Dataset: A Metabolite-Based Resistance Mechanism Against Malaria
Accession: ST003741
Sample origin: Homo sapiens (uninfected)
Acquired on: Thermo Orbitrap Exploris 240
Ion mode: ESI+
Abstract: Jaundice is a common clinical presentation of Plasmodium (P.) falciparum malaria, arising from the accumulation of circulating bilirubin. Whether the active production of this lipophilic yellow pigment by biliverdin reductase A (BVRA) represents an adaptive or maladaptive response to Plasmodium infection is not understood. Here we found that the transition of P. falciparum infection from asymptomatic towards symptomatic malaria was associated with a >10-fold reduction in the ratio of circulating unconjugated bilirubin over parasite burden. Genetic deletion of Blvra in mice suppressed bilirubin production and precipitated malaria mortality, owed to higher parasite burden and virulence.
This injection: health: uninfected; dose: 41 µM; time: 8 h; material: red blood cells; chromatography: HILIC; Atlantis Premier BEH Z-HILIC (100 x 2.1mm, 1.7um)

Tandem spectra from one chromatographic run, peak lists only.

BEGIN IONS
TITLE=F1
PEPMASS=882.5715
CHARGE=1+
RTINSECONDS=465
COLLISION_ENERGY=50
120.8639 11
122.9249 100
124.9227 46
206.8858 43
208.8830 38
210.0191 16
290.8466 18
292.8460 19
412.2469 12
452.2684 12
574.4727 13
END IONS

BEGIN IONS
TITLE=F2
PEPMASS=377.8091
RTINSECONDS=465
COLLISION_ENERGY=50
59.8690 94
68.8494 100
END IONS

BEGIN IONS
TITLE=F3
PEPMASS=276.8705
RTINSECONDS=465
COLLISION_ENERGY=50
51.3964 86
70.1408 72
103.7860 100
189.5074 73
END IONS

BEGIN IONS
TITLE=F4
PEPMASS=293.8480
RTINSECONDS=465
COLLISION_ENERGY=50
64.0148 62
80.9987 62
111.1401 54
122.9248 56
124.9228 100
129.1152 51
END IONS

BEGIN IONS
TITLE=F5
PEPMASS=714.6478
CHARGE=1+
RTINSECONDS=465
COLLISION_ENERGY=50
122.9248 100
124.9226 58
206.8858 52
208.8839 46
END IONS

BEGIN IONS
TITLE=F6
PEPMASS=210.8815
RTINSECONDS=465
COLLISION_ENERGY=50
56.9164 87
68.1728 87
93.9909 76
124.9224 100
141.3582 79
END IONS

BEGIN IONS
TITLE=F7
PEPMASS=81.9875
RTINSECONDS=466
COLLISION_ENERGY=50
40.9612 100
50.2818 8
63.8010 9
77.7282 9
79.6870 10
END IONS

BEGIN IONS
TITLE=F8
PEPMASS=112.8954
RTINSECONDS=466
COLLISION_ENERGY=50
44.0490 38
70.0653 96
96.0809 100
112.8959 93
END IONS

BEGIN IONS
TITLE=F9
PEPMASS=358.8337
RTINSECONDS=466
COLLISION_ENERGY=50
125.6247 84
140.1190 79
141.2772 100
154.2776 70
154.9072 70
329.3236 89
END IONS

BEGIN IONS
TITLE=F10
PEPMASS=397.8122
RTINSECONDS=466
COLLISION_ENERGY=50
95.5389 55
97.1346 66
99.9041 62
106.0546 58
127.6350 64
153.2633 56
228.4205 100
387.5548 59
END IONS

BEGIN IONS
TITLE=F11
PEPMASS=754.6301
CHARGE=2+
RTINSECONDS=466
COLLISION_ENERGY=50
186.3275 91
272.8394 86
701.1343 83
729.4116 100
1094.8999 96
END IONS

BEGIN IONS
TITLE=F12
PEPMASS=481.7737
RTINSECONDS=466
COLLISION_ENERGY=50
79.0617 86
109.9922 94
122.8545 86
141.0358 82
142.8429 96
158.9677 92
215.1086 98
240.8783 93
243.7541 96
407.7868 98
424.4487 98
471.3809 100
END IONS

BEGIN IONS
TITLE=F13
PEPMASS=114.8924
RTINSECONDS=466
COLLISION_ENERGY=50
54.8916 15
55.0541 17
70.0650 21
72.0805 100
END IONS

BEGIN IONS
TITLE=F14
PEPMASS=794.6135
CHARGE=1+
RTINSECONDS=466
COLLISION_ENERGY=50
122.9245 100
206.8848 41
290.8471 32
398.6694 6
602.7520 5
END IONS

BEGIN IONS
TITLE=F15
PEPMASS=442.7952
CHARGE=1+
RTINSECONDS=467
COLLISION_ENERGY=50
62.9849 44
94.6659 54
122.9247 100
180.6343 45
392.8016 50
END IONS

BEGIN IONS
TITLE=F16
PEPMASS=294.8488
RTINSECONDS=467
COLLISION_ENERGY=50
50.8159 32
55.0705 33
71.1656 36
124.9232 100
134.6245 42
221.6703 34
END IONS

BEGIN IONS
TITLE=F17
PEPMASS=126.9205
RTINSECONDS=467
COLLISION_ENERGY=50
40.9613 100
48.9466 40
END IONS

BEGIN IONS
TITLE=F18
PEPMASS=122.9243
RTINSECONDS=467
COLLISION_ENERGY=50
76.0941 100
80.0499 30
94.9291 23
97.1265 19
122.9247 62
END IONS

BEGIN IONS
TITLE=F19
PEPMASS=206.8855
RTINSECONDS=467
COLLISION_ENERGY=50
60.1632 5
62.7415 5
63.6578 6
83.3996 5
122.9244 100
END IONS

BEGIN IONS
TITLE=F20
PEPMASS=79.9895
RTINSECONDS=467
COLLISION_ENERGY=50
42.3935 100
74.3989 89
END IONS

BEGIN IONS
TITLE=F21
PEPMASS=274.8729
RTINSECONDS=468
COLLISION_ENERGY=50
53.9827 30
87.9661 25
122.9246 100
228.6014 23
END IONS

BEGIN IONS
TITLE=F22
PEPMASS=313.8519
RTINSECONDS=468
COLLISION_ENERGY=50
104.9426 100
106.1049 97
106.8520 90
129.1082 85
END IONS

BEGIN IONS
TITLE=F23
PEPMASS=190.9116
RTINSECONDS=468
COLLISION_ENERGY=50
47.2281 93
60.9158 79
73.2674 90
90.0207 80
112.5668 80
122.9772 88
140.3984 100
END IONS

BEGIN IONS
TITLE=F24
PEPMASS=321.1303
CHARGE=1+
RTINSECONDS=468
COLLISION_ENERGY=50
55.4658 77
63.2056 78
130.8082 72
321.1341 100
END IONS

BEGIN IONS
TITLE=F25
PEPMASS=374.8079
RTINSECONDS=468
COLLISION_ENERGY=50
122.9247 100
177.1199 34
203.7902 38
287.0186 41
END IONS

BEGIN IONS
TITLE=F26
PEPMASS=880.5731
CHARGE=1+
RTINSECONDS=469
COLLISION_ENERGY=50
122.9243 100
206.8857 49
208.8828 21
276.8032 18
290.8455 28
392.4260 18
492.8760 16
540.2350 17
END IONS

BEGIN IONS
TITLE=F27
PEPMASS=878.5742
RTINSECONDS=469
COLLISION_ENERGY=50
102.0982 16
122.9244 100
136.1394 13
206.8854 33
262.9423 15
290.8472 46
END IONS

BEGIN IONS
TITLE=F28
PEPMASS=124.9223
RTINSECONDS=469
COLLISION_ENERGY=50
40.9612 100
46.4809 15
50.1102 14
60.7859 13
72.7169 16
101.7451 14
END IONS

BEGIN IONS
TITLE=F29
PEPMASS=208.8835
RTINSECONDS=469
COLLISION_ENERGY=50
99.8141 100
102.6980 90
110.7769 88
END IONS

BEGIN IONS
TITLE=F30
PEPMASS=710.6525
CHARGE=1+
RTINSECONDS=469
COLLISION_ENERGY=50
107.0353 32
110.0285 34
122.0081 38
122.9248 100
182.1245 32
206.8860 67
END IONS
